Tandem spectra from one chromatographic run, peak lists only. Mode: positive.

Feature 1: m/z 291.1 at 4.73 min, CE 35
128.6 100

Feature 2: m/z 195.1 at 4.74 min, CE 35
177.0 100

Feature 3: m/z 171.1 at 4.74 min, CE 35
170.6 100

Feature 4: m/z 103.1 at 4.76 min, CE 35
103.5 24
102.5 100

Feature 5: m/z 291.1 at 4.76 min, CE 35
291.4 9
128.5 100

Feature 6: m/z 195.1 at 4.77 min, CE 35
194.7 100

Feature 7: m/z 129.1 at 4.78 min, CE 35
129.5 15
128.6 100

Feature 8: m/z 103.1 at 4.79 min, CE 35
103.6 24
102.6 100

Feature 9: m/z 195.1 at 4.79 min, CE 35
137.0 100

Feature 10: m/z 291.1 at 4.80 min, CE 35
291.5 16
272.8 4
128.6 100

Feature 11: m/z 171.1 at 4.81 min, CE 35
148.1 100

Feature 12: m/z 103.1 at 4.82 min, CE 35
103.5 28
102.5 100

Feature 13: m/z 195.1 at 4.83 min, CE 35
194.6 100

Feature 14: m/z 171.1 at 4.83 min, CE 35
170.7 100

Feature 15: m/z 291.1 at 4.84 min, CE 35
272.5 6
128.6 100

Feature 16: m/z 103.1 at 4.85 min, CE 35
103.5 23
102.5 100

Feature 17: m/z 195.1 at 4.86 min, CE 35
176.8 100

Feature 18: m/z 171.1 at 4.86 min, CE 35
110.9 100

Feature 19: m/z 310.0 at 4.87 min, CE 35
291.7 100
288.9 17
268.3 10
262.3 7
249.9 8
233.8 12

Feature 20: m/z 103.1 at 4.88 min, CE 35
103.5 26
102.6 100

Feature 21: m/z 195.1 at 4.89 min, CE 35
194.6 100

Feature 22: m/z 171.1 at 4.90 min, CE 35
168.2 100

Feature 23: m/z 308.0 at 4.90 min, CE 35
291.2 21
284.1 40
279.7 100
277.7 15
273.1 27
272.2 32
249.7 33
247.9 33
235.2 48
192.8 42

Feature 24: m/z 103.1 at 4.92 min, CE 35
103.6 23
102.5 100

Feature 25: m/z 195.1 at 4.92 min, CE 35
148.9 100

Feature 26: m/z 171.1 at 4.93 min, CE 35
171.6 1
170.7 100

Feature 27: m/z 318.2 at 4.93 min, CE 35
300.6 100
299.8 17
264.7 8
254.9 4
254.1 3
223.9 3
196.8 6

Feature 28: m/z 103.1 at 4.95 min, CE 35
103.6 29
102.6 100

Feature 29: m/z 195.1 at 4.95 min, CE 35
176.9 100

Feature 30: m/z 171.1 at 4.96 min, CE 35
152.9 100

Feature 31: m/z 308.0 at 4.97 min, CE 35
290.8 63
289.7 100
287.0 11
276.7 8
234.9 6

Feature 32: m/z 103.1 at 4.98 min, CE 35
103.6 20
102.5 100

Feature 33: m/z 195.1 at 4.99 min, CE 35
194.6 100

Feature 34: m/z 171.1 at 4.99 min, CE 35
171.6 1
170.7 100

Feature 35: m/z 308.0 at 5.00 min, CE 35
299.0 57
291.3 100
227.0 48
170.8 23
136.8 44

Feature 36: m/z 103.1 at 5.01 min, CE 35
103.6 22
102.6 100

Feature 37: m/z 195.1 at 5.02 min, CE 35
148.8 100

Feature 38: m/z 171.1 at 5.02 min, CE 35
170.7 100

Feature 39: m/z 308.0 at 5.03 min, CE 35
306.3 4
290.8 100
288.9 25
287.8 7
284.8 22
277.0 21
272.0 82
266.7 22
263.7 10
235.1 7
197.8 10

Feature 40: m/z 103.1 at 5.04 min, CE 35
103.5 35
102.5 100

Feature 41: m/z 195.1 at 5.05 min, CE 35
194.6 100

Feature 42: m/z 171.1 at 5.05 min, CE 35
170.7 100

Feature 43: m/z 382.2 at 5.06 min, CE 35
382.5 5
219.7 100

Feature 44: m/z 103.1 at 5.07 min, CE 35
102.6 100

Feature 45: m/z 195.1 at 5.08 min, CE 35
176.9 100

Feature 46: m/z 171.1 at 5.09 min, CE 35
140.9 100

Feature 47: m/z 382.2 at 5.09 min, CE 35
219.6 100

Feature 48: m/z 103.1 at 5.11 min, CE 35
103.5 38
102.5 100

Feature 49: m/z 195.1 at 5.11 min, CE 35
192.9 100

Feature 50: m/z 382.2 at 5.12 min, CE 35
382.5 3
219.6 100

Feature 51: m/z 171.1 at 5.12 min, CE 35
130.9 70
129.9 100

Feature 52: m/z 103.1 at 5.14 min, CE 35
103.5 34
102.5 100

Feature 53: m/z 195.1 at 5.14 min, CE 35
194.6 100

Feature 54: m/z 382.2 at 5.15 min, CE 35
219.7 100

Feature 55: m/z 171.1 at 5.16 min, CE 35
165.8 100
111.9 32

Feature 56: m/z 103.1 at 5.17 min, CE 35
102.6 100

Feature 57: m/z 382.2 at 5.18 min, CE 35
219.7 100

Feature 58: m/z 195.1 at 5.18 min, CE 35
194.7 100

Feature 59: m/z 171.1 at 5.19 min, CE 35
171.6 2
170.6 100

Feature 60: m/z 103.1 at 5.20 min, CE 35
103.6 27
102.5 100

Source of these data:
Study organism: Solanum lycopersicum
Mass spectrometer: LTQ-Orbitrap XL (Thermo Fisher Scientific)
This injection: organism: Solanum lycopersicum; cultivar: Micro-Tom; tissue: fruit; dev stage: stage 4 fruit; ecotype: Micro-Tom
Dataset: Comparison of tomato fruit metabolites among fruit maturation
